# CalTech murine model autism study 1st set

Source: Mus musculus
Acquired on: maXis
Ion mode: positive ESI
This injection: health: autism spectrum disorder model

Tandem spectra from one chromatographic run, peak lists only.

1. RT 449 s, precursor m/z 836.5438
mz,intensity
184.0731,999
651.5389,970
577.5169,753
836.5477,513
652.5394,500
578.5249,213
649.5184,137
575.4885,136
833.5845,130
832.5916,128

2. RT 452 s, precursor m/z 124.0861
mz,intensity
124.0849,999
116.9735,92

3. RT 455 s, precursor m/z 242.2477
mz,intensity
242.2487,999
181.9775,77
97.0982,74
98.1018,68
160.0819,60

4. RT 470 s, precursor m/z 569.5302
mz,intensity
569.5307,999
553.1279,33
551.5156,29
221.1382,26
95.0154,25
317.2539,25
75.0287,23
551.5651,23
168.0519,23
567.5847,23

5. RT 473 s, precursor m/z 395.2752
mz,intensity
395.2749,999
393.2951,173
349.1894,72
367.2046,65
351.1821,64
374.2171,52
174.9848,46
372.1990,45
329.1794,42
368.2050,42

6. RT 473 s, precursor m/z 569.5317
mz,intensity
569.5306,999
310.3116,33
551.5092,32
296.2114,28
529.4978,27
331.2109,26
106.0533,25
75.0297,23
385.8192,23
567.3954,23

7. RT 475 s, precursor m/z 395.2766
mz,intensity
395.2751,999
367.1960,117
349.1943,75
393.2923,71
347.1833,65
372.2056,53
331.1689,52
390.2166,50
370.2028,40
367.1604,35

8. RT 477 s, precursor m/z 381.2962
mz,intensity
381.2973,999
379.2608,120
339.1814,90
170.9971,59
357.1971,50
331.2153,50
341.1830,48
140.9808,41
213.0385,31
313.2094,31

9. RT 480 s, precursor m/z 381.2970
mz,intensity
381.2964,999
379.2713,140
357.1940,112
339.1832,106
359.1878,74
358.1971,63
189.0055,60
340.1868,51
143.0028,42
203.0225,42

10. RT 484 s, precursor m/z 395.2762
mz,intensity
395.2759,999
393.2958,108
353.2842,30
313.2784,24
339.2164,16
327.2249,15
358.1151,15
214.0654,13
81.0710,13
113.1314,13

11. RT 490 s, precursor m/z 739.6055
mz,intensity
381.2976,999
184.0727,532
382.2975,191
736.5708,91
185.0740,60
735.5623,59

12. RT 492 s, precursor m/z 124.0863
mz,intensity
124.0846,999
84.0579,59
115.9622,33

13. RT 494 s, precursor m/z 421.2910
mz,intensity
421.2903,999
355.2004,61
355.1806,60
117.0746,58
419.2544,58
356.2027,57
148.0645,52
381.3001,52
170.0494,51
239.0659,49

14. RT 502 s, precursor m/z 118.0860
mz,intensity
118.0855,999
112.9376,88

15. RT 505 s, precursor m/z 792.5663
mz,intensity
605.5523,999
184.0733,873
606.5568,470
790.5593,317
185.0769,198
788.6096,186
651.5305,182
792.5671,170
789.6277,114
607.5546,104

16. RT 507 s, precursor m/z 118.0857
mz,intensity
118.0862,999
112.1347,48

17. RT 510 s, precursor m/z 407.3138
mz,intensity
407.3141,999
337.1674,75
334.1710,69
352.1716,66
145.0822,52
176.0476,51
335.1618,51
95.0883,48
367.1827,48
184.0701,47

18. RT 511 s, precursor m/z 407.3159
mz,intensity
407.3157,999
163.0126,135
335.2628,95
335.1664,93
351.2315,91
385.2815,88
123.1208,83
333.1726,83
119.0889,73
107.0849,71

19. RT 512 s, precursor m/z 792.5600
mz,intensity
184.0727,999
605.5510,766
606.5532,444
792.5556,165
790.5642,161
653.5486,123
607.5610,107
788.6056,103
789.6187,98
185.0743,94

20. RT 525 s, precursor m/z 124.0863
mz,intensity
124.0871,999
123.0929,202
124.0361,109
123.1137,47

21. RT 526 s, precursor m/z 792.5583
mz,intensity
184.0732,999
605.5526,637
606.5549,286
651.5311,232
790.5639,197
792.5492,156
789.6146,105
185.0779,94
788.6077,93
653.5446,81

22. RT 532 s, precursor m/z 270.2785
mz,intensity
270.2808,999
225.1699,148
202.0119,112
149.0666,104
98.0948,92
123.0779,88
199.9368,84

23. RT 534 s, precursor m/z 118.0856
mz,intensity
118.0877,999
76.9345,54

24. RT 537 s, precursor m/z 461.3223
mz,intensity
461.3200,999
159.0999,112
131.1349,60
196.1133,58
204.0864,58
423.3190,56
266.8767,54
149.0181,49
166.9619,47
191.0224,46

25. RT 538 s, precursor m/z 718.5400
mz,intensity
577.5185,999
184.0730,772
718.5414,507
578.5200,443
575.4961,140
578.4505,102
308.2917,85
577.4681,85
579.5253,69
407.1419,64

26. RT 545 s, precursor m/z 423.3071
mz,intensity
423.3064,999
395.2221,126
359.2098,82
377.2179,77
379.2120,77
244.9347,69
400.2351,62
238.0187,56
361.2040,56
189.0110,44

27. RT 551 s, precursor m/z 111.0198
mz,intensity
97.0100,999
100.0122,528
106.0119,314
88.0032,194
98.0063,188
78.9926,131
100.9002,89

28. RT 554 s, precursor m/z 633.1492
mz,intensity
633.1455,999
373.0974,69
223.0701,66
225.0460,65
287.0125,61
355.0607,55
299.0620,50
357.0770,49
301.0658,46
371.2833,43

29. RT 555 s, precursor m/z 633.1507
mz,intensity
633.1496,999
357.0735,113
373.0882,77
225.0419,61
630.4092,61
372.1175,59
146.9801,51
361.0249,51
299.0594,46
242.0710,40

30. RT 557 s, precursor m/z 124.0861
mz,intensity
124.0876,999
115.9626,44

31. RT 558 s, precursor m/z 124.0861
mz,intensity
124.0852,999
123.0907,271
124.0369,70
123.9611,62
123.0587,59

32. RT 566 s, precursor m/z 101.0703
mz,intensity
101.0702,999
88.0208,120

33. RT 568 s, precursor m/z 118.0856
mz,intensity
118.0872,999
76.0385,85

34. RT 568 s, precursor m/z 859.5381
mz,intensity
599.5004,999
184.0718,619
597.4853,509
600.5053,467
283.0159,345
601.5124,278
313.2731,274
207.9998,248
603.5340,237
598.5027,163

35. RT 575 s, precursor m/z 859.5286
mz,intensity
599.5024,999
600.5128,420
184.0726,375
313.2743,313
603.5327,228
283.0190,189
602.5219,159
208.0009,144
601.5104,130
597.4803,107

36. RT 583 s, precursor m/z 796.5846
mz,intensity
184.0718,999
653.5457,265
651.5276,230
796.5774,215
793.5781,177
652.5385,166
792.5498,148
794.5758,126
185.0752,80
341.3056,80

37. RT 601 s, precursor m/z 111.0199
mz,intensity
97.0090,999
98.0066,531
88.0042,469
99.0141,469
100.0101,231
106.0089,198
98.1022,186
87.0010,181
109.0218,164

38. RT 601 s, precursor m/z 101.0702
mz,intensity
101.0696,999
98.0065,152

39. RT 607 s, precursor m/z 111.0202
mz,intensity
106.0142,999
97.0102,880
88.0030,806
109.0221,724
87.0027,302
98.0100,293
91.0026,266
79.0005,238
107.0131,238

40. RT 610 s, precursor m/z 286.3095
mz,intensity
286.3102,999
283.8953,137
284.2979,116
157.0966,108
194.8313,104
184.1701,95
261.8977,95
262.8948,87
201.1086,79
116.9835,75

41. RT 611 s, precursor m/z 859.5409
mz,intensity
599.5061,999
600.5111,444
313.2752,245
603.5320,180
601.5110,151
184.0727,139
283.0206,120
597.4914,119
857.5248,113
857.5737,86

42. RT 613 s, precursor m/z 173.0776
mz,intensity
173.0757,999
130.0414,122
131.0564,81
149.9427,81
87.0417,59

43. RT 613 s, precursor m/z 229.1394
mz,intensity
229.1396,999
186.9813,250
143.0984,132
181.9815,103
188.9760,84
184.8813,73
118.9648,70
186.0580,40

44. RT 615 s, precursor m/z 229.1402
mz,intensity
229.1400,999
186.9717,121
205.8772,76
161.0182,72

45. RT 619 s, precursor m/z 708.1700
mz,intensity
184.0726,999
708.1726,992
704.5505,441
705.5767,430
706.5536,392
563.5362,204
185.0758,140
97.1024,136
225.0434,124
342.3117,124

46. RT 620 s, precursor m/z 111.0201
mz,intensity
88.0049,999
97.0080,709
106.0145,380
107.0107,320
98.0053,260
98.0232,260

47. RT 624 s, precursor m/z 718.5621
mz,intensity
184.0726,999
264.2677,325
698.5595,207
577.5182,129
699.5612,110
536.5054,104
252.2693,97
265.2731,80
537.4990,67
518.4980,49

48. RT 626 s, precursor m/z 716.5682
mz,intensity
184.0724,999
264.2672,829
698.5529,507
536.5005,326
699.5561,222
252.2674,213
518.4891,180
577.5198,167
265.2709,156
519.5029,115

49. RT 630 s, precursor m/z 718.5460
mz,intensity
184.0728,999
264.2674,221
577.5215,117
185.0759,99
698.5612,93
578.5292,64
265.2631,49
282.2790,43
699.5455,40

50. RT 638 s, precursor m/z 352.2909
mz,intensity
184.0733,999
264.2692,851
343.2849,290
265.2702,212
185.0777,178
344.2839,95
343.7870,81
264.2247,76
125.0018,69
86.0955,64

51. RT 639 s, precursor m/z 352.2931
mz,intensity
184.0731,999
264.2662,920
265.2693,133
343.2808,102
343.7943,98
240.2398,64
316.1024,59
104.1093,52
86.0968,48
141.1256,48

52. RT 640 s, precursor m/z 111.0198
mz,intensity
97.0092,999
88.0039,762
100.0127,762
109.0174,662
106.0148,450
89.0021,319
96.0110,262
98.0063,244
107.0123,231
99.9854,206

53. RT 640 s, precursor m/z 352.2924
mz,intensity
184.0723,999
264.2662,649
343.2851,176
343.7856,154
265.2726,112
86.0961,74
185.0736,65
239.2297,63
256.2618,63
124.9969,62

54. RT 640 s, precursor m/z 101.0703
mz,intensity
101.0704,999
98.0088,150

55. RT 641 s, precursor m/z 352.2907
mz,intensity
184.0735,999
264.2678,932
343.2850,242
185.0775,141
265.2733,141
343.7853,130
256.2605,118
124.9956,92
346.2405,81
86.0956,74

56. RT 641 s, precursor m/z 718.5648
mz,intensity
184.0729,999
577.5186,191
264.2673,115
252.2646,51
185.0765,45

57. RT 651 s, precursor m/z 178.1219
mz,intensity
178.1200,999
154.9650,162
120.0544,119
151.0655,94
119.0493,81

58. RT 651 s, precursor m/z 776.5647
mz,intensity
184.0729,999
776.5605,170
774.5924,140
773.5923,135
774.5389,116
385.2737,109
772.5862,91
392.2945,59
731.4992,47
146.9818,42

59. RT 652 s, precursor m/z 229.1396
mz,intensity
229.1404,999
163.9629,210
148.0915,173
211.1134,113
193.0889,98
159.9684,90
85.1017,83
186.9678,68
121.0740,45

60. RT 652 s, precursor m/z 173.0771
mz,intensity
173.0766,999
130.0506,135
113.0323,102

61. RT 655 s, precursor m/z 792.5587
mz,intensity
184.0728,999
605.5512,602
606.5524,232
790.5561,222
792.5645,136
185.0763,96
788.6085,82
607.5571,69
653.5507,67
341.3016,46

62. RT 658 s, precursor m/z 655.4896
mz,intensity
655.4923,999
282.2579,60
375.2433,60
653.4813,53
194.0696,49
139.1535,39
653.5413,37
193.7920,36
296.1314,35
124.9358,30

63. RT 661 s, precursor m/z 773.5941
mz,intensity
184.0732,999
629.5485,311
770.5681,241
385.2735,119
630.5495,111
628.5377,111
773.5851,107
771.5767,99
185.0751,72
769.5692,70

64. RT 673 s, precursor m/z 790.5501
mz,intensity
184.0726,999
605.5490,293
649.5193,172
790.5489,166
787.6052,152
606.5527,133
788.6161,121
786.6033,93
603.5333,92
185.0756,70

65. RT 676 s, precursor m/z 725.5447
mz,intensity
184.0738,999
337.2726,701
725.5555,519
339.2882,462
392.2905,299
666.4863,283
722.5237,204
723.5137,185
583.5087,178
587.5428,174

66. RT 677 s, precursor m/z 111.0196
mz,intensity
97.0096,999
109.0181,409
106.0142,327
88.0020,147
100.0089,125
107.0192,98
78.9984,76

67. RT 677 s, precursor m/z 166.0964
mz,intensity
166.0952,999
124.0875,494
120.0833,174
125.0681,164
119.9538,84
126.0630,80
83.0582,73
137.0939,73
148.0895,73
151.0593,73

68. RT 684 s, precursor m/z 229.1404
mz,intensity
229.1408,999
181.9783,194
145.9520,123
163.9658,120
147.0843,76
121.9715,74
203.0789,64
211.1213,64
149.0815,59
189.1116,54

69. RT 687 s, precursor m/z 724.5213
mz,intensity
184.0713,999
724.5258,579
337.2726,538
339.2898,355
722.5158,329
542.4928,319
587.5380,300
359.2597,281
666.4722,264
581.4947,207

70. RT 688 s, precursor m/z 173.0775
mz,intensity
173.0770,999
155.0944,125
129.0663,118
147.0851,66
167.0234,49

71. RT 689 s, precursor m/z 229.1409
mz,intensity
229.1388,999
163.9685,146
187.9922,94
188.1165,79
148.0872,73
118.9642,64
156.0674,53
213.1363,47

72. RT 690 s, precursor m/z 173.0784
mz,intensity
173.0791,999
130.0640,231
90.9770,69

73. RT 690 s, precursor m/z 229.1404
mz,intensity
229.1381,999
181.9789,89
118.9656,86
213.1044,81
149.0687,70
211.1217,70
215.0952,67
145.9537,64
149.0544,64
163.9632,59

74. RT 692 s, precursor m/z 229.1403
mz,intensity
229.1420,999
149.0663,97
188.0925,84
172.0864,71
109.0496,66
158.0671,66
120.9750,63
148.0810,63
211.1208,55
187.0978,52

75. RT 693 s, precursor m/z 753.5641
mz,intensity
184.0727,999
146.9816,240
753.5632,152
361.2756,142
386.2755,135
750.5333,133
573.4865,123
697.4745,94
611.5371,81
613.5547,78

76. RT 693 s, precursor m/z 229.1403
mz,intensity
229.1394,999
119.9747,154
189.1277,98
142.9938,83
163.0346,62
148.0841,59
181.9724,59
189.1163,56
212.1177,53
160.9692,44

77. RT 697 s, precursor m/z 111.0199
mz,intensity
97.0111,999
88.0040,524
106.0145,449
109.0199,282
100.0109,132
89.0002,123
98.0064,101
105.9988,97
85.0598,88
98.8689,75

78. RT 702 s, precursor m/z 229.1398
mz,intensity
229.1423,999
163.9643,96
119.9738,94
175.1576,81
168.0765,67
171.0898,63
200.9750,52
214.1017,52
186.9814,38

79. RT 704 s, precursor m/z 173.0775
mz,intensity
173.0788,999
130.0593,483
131.0830,88
133.9261,88

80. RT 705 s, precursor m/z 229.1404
mz,intensity
229.1411,999
186.9706,102
183.9695,66
148.0903,49
184.8842,49
227.0963,49
188.1149,40
211.0968,32

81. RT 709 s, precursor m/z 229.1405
mz,intensity
229.1401,999
163.9667,136
173.0874,84
119.9723,77
186.9683,77
211.1243,75
134.0862,70
168.0760,62
170.0956,59
191.1135,59

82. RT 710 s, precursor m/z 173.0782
mz,intensity
173.0784,999
130.0618,100
139.8591,90
155.1060,60
90.9772,52

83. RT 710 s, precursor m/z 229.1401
mz,intensity
229.1405,999
211.1232,78
184.8847,62
163.9664,39
160.1098,30
162.9981,27
200.0336,26
205.0166,26
107.0490,24
188.1158,23

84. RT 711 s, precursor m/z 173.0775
mz,intensity
173.0769,999
130.0591,341
154.9613,56

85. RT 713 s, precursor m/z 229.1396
mz,intensity
229.1407,999
149.0698,105
211.1239,91
124.0884,62
115.0987,60
144.0739,52
183.1149,48
142.9868,46
146.1131,46
189.1061,46

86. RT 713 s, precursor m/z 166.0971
mz,intensity
166.0989,999
124.0840,228
125.0808,215
84.0439,151
149.0930,64
150.0599,59

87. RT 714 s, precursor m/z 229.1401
mz,intensity
229.1418,999
119.9698,268
163.9650,140
118.9516,136
212.0958,120
124.0933,117
164.9719,117
136.0866,89
82.9416,86
186.1129,86

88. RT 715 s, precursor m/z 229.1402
mz,intensity
229.1395,999
148.0942,114
211.1252,104
146.9664,96
104.9464,88
163.9678,86
160.0745,78
172.0870,65
171.0554,62
118.9627,60

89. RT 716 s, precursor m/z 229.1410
mz,intensity
229.1427,999
148.0887,141
168.0698,61
212.1273,61
82.0298,59
120.0826,59
145.9564,55
174.0992,55
190.1145,55
210.1490,55

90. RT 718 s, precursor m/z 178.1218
mz,intensity
178.1239,999
119.0473,100
95.0599,69
175.9668,66
111.0932,63
161.1063,61
151.1193,55
160.0666,53
80.0472,50
160.9105,47

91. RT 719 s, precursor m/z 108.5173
mz,intensity
86.5075,999

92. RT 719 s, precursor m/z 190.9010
mz,intensity
150.1052,999
107.0591,950
107.9705,926
125.0698,926
149.0801,780
149.9323,755
153.0972,585
173.0829,585
134.0595,463
80.9449,365

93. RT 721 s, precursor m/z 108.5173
mz,intensity
106.0167,999

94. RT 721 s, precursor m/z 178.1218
mz,intensity
178.1244,999
119.0489,301
145.9933,180
135.9238,105
137.0714,91
136.0842,71
145.0731,71
101.0007,54

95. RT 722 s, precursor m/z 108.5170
mz,intensity
106.0151,999

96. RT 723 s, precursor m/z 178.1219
mz,intensity
178.1236,999
142.9766,109
130.9687,88
119.0505,79
137.1054,46

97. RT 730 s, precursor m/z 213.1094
mz,intensity
213.1118,999
173.0948,92
115.0697,87
81.0702,67
130.0843,62
127.0841,42

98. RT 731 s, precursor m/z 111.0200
mz,intensity
97.0079,999
88.0044,435
106.0128,381
109.0134,259
98.0056,244
96.0108,229
100.0070,214

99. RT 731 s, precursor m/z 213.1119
mz,intensity
213.1118,999
169.0848,107
199.0997,98
126.0249,86
130.0903,77
182.0711,77
170.0823,61

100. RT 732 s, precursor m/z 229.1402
mz,intensity
229.1401,999
163.9653,102
149.0898,87
189.1272,65
211.1254,61
90.9745,56
79.0569,52
186.9791,50
106.9473,48
119.9612,48

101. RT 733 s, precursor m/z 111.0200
mz,intensity
97.0116,999
100.0144,306
106.0195,201
108.8440,171
79.9985,166
88.0042,166
93.0030,166

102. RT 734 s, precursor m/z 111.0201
mz,intensity
97.0098,999
111.0181,768
106.0168,626
109.0186,351
88.9967,274
99.0060,253
88.0001,231

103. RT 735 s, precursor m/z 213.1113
mz,intensity
213.1084,999
153.1012,92
156.9706,83
180.1200,70
196.1324,64
171.0904,61
174.0957,61
198.1154,39

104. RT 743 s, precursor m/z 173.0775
mz,intensity
173.0783,999
130.0646,72
129.1009,45
101.0590,43

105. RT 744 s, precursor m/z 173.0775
mz,intensity
173.0780,999
130.0597,398
112.0727,71

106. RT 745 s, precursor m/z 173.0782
mz,intensity
173.0786,999
130.0629,48
131.0736,33
115.0543,30
146.0590,30

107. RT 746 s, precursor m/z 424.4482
mz,intensity
424.4520,999
172.1670,78
90.9767,52
200.2005,49
422.3049,31
188.0887,27
408.3476,26
229.2439,24
422.1146,24
229.0335,21

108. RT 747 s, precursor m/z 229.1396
mz,intensity
229.1418,999
186.9759,151
163.9652,124
142.9893,83
181.9736,68
211.1231,63
188.0999,56
173.1031,45
189.1250,40
160.9446,35

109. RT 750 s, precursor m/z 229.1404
mz,intensity
229.1394,999
119.9737,125
145.9547,98
163.9591,92
187.1302,69
182.8875,65
90.9769,61
163.9328,60
115.9810,58
126.9320,56

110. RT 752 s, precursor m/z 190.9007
mz,intensity
148.9375,999
135.0921,911
131.0850,881
150.0548,793
149.0795,764
185.9633,705
189.1291,676
136.0996,646
173.0800,646
107.0582,529

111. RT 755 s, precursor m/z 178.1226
mz,intensity
178.1236,999
119.0503,198
147.0915,166
91.0565,133
130.0663,109
151.0767,93
165.9796,93
160.0456,89
161.0511,77
116.9494,73

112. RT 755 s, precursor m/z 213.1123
mz,intensity
213.1132,999
156.0999,69
130.0879,53
170.1904,42

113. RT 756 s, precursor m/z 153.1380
mz,intensity
153.1375,999
112.0515,30

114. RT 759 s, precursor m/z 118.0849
mz,intensity
118.0845,999
74.9397,62
94.9420,52

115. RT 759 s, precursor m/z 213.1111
mz,intensity
213.1139,999
130.0854,129
102.0651,53
171.1981,53

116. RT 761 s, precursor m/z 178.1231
mz,intensity
178.1197,999
167.9699,109
119.0517,93
136.0975,56
149.0606,49
136.0704,39
135.9199,35

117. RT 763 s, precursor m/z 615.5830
mz,intensity
615.5795,999
613.4847,76
226.9536,21
613.3790,19
125.0315,15
217.0275,14
530.3663,14
612.6572,14
529.5762,14
211.0983,13

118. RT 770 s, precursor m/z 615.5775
mz,intensity
615.5811,999
613.4814,433
613.4082,51
338.0547,34
289.0487,32
399.2233,32
115.1102,29
115.9653,28
447.9073,28
228.1772,27
